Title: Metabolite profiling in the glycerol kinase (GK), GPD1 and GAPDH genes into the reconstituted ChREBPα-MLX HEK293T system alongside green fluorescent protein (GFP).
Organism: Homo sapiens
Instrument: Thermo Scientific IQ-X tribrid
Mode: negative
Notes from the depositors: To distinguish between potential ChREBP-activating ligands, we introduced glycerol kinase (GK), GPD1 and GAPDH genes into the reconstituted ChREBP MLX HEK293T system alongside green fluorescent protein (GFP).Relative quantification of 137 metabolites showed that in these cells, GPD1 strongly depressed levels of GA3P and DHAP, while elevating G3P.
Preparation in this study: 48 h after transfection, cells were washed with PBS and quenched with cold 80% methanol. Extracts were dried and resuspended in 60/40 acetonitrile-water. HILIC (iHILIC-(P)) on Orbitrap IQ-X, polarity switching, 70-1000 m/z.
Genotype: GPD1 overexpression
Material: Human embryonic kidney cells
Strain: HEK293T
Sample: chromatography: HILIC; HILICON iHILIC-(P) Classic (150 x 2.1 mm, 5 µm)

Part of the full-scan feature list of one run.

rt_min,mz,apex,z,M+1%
7.50,207.051,1.8e4,-,-
7.50,123.056,1.6e4,-,-
7.50,409.490,1.6e4,-,-
7.52,403.148,2.3e5,-,-
7.52,76.520,2.3e5,-,-
7.52,129.541,2.0e5,-,-
7.52,344.032,2.0e5,1,13
7.52,135.541,1.9e5,-,-
7.52,254.078,1.7e5,-,-
7.52,80.965,1.6e5,-,-
7.52,143.046,1.5e5,-,-
7.52,328.058,1.2e5,1,18
7.52,635.141,1.1e5,1,15
7.52,179.046,1.1e5,-,-
7.52,160.007,1.1e5,-,-
7.52,153.532,1.0e5,-,-
7.52,153.067,8.6e4,-,-
7.52,920.243,7.5e4,-,-
7.52,402.164,7.3e4,-,-
7.52,85.004,6.8e4,-,-
7.52,197.057,5.2e4,-,-
7.52,100.077,5.0e4,-,-
7.52,262.086,4.7e4,-,-
7.52,88.004,4.6e4,-,-
7.52,304.664,4.0e4,-,-
7.52,307.498,3.5e4,-,-
7.52,84.009,3.4e4,-,-
7.52,210.088,3.3e4,-,-
7.52,304.061,3.3e4,-,-
7.52,172.958,3.1e4,-,-
7.52,135.045,3.0e4,-,-
7.52,321.087,2.9e4,-,-
7.52,265.148,2.8e4,-,-
7.52,212.075,2.8e4,-,-
7.52,260.088,2.7e4,-,-
7.52,116.900,2.6e4,-,-
7.52,228.099,2.1e4,-,-
7.52,419.457,1.9e4,-,-
7.52,140.046,1.9e4,-,-
7.52,274.104,1.8e4,-,-
7.52,123.045,1.8e4,-,-
7.52,149.994,1.7e4,-,-
7.52,75.028,1.6e4,-,-
7.52,126.020,1.5e4,-,-
7.54,651.116,1.6e5,1,28
7.54,552.057,6.2e4,-,-
7.54,86.025,5.4e4,-,-
7.54,171.077,4.3e4,-,-
7.54,126.056,4.1e4,-,-
7.54,130.042,3.3e4,-,-
7.54,110.025,3.2e4,-,-
7.54,122.025,2.7e4,-,-
7.54,189.054,2.4e4,-,-
7.54,141.067,2.4e4,-,-
7.54,125.024,1.9e4,-,-
7.54,99.020,1.8e4,-,-
7.54,431.091,1.5e4,-,-
7.57,72.993,1.5e4,-,-
7.59,712.138,3.1e4,-,-
7.59,249.055,2.7e4,-,-
7.59,162.041,1.7e4,-,-
7.59,116.900,1.7e4,-,-
7.62,125.036,1.2e5,-,-
7.62,101.072,1.2e5,-,-
7.62,84.045,1.0e5,-,-
7.62,204.051,7.7e4,-,-
7.62,330.071,6.6e4,-,-
7.62,115.051,6.5e4,-,-
7.62,187.072,6.4e4,-,-
7.62,82.030,6.3e4,-,-
7.62,129.032,3.8e4,-,-
7.62,611.144,3.3e4,-,-
7.62,391.043,3.0e4,-,-
7.62,491.085,2.8e4,-,-
7.62,99.056,2.5e4,-,-
7.62,167.043,1.7e4,-,-
7.64,147.043,2.0e5,-,-
7.64,315.081,1.3e5,-,-
7.64,129.019,6.9e4,-,-
7.64,85.029,6.0e4,-,-
7.64,222.044,6.0e4,-,-
7.64,97.041,5.2e4,-,-
7.64,314.097,5.1e4,-,-
7.64,250.093,3.8e4,-,-
7.64,392.027,3.7e4,-,-
7.64,146.514,3.5e4,-,-
7.64,156.066,3.4e4,-,-
7.64,145.580,3.4e4,-,-
7.64,183.018,3.4e4,-,-
7.64,434.123,3.0e4,-,-
7.64,265.083,2.8e4,-,-
7.64,118.993,2.6e4,-,-
7.64,103.053,1.9e4,-,-
7.64,144.601,1.7e4,-,-
7.64,315.069,1.7e4,-,-
7.64,83.014,1.7e4,-,-
7.64,105.997,1.6e4,-,-
7.66,98.025,2.4e5,1,5
7.66,267.072,2.2e5,1,11
7.66,200.056,2.1e5,-,-
7.66,969.184,1.9e5,1,33
7.66,105.002,1.2e5,-,-
7.66,808.170,1.0e5,-,-
7.66,184.002,7.6e4,-,-
7.66,168.028,4.6e4,-,-
7.66,118.053,2.0e4,-,-
7.69,172.025,2.2e5,-,-
7.69,96.009,1.4e5,-,-
7.69,73.567,8.4e4,-,-
7.69,687.106,5.3e4,-,-
7.69,847.110,5.2e4,-,-
7.69,994.157,3.5e4,-,-
7.69,831.136,2.3e4,-,-
7.69,209.012,2.1e4,-,-
7.69,122.008,1.8e4,-,-
7.71,247.039,9.5e4,-,-
7.71,698.078,4.7e4,1,27
7.71,159.030,4.0e4,-,-
7.71,183.041,2.7e4,-,-
7.71,127.040,2.6e4,-,-
7.71,291.083,2.5e4,-,-
7.71,576.030,2.3e4,-,-
7.71,408.012,2.0e4,-,-
7.71,73.678,1.6e4,-,-
7.71,165.524,1.5e4,-,-
7.71,189.040,1.4e4,-,-
7.74,73.568,8.4e4,-,-
7.74,578.009,4.8e4,-,-
7.74,558.064,3.0e4,1,19
7.74,166.029,1.9e4,-,-
7.74,562.035,1.5e4,-,-
7.76,837.149,2.1e5,1,37
7.76,193.018,3.4e4,-,-
7.79,102.056,2.4e5,-,-
7.79,795.139,6.5e4,1,30
7.79,715.102,3.9e4,1,21
7.79,875.105,1.9e4,-,-
7.79,793.171,1.8e4,-,-
7.79,412.031,1.4e4,-,-
7.81,175.038,1.1e5,-,-
7.81,211.997,4.5e4,-,-
7.81,387.045,3.8e4,-,-
7.81,70.030,3.4e4,-,-
7.81,196.023,2.9e4,-,-
7.81,448.168,2.7e4,-,-
7.81,89.037,2.6e4,-,-
7.81,371.071,2.5e4,-,-
7.81,173.434,2.3e4,-,-
7.83,468.129,1.4e5,1,20
7.83,71.014,1.1e5,-,-
7.83,96.993,5.8e4,-,-
7.83,154.012,2.8e4,-,-
7.83,169.986,2.8e4,-,-
7.83,174.650,2.3e4,-,-
7.83,345.034,2.2e4,-,-
7.83,611.144,2.2e4,-,-
7.83,273.966,2.1e4,-,-
7.83,89.021,1.7e4,-,-
7.83,133.027,1.7e4,-,-
7.83,329.060,1.4e4,-,-
7.83,519.080,1.4e4,-,-
7.86,131.035,1.0e5,1,15
7.86,213.017,5.0e4,-,-
7.86,130.057,1.4e4,-,-
7.88,243.099,6.9e4,1,11
7.88,111.009,5.6e4,-,-
7.88,580.121,3.5e4,-,-
7.88,283.105,1.9e4,-,-
7.88,224.023,1.8e4,-,-
7.88,202.036,1.5e4,-,-
7.91,102.020,1.8e5,-,-
7.91,100.040,1.4e5,-,-
7.91,173.009,1.0e5,-,-
7.91,90.986,8.4e4,-,-
7.91,247.093,7.1e4,-,-
7.91,86.025,7.0e4,-,-
7.91,162.041,6.7e4,-,-
7.91,144.030,6.7e4,-,-
7.91,308.099,6.3e4,-,-
7.91,84.045,6.0e4,-,-
7.91,102.038,3.3e4,-,-
7.91,435.999,3.2e4,-,-
7.91,134.895,2.5e4,-,-
7.91,251.981,2.3e4,-,-
7.91,75.022,2.2e4,-,-
7.91,163.007,2.1e4,-,-
7.91,197.012,1.8e4,-,-
7.93,113.024,2.2e5,1,6
7.93,146.028,2.1e5,-,-
7.93,157.014,1.7e5,1,7
7.93,381.043,9.4e4,-,-
7.93,177.040,8.0e4,-,-
7.93,217.083,4.4e4,-,-
7.93,227.974,1.5e4,-,-
7.93,363.098,1.5e4,-,-
7.96,437.960,6.2e4,1,17
7.96,450.173,3.9e4,1,21
7.96,254.698,2.6e4,-,-
7.96,229.998,2.3e4,-,-
7.98,337.093,6.7e4,-,-
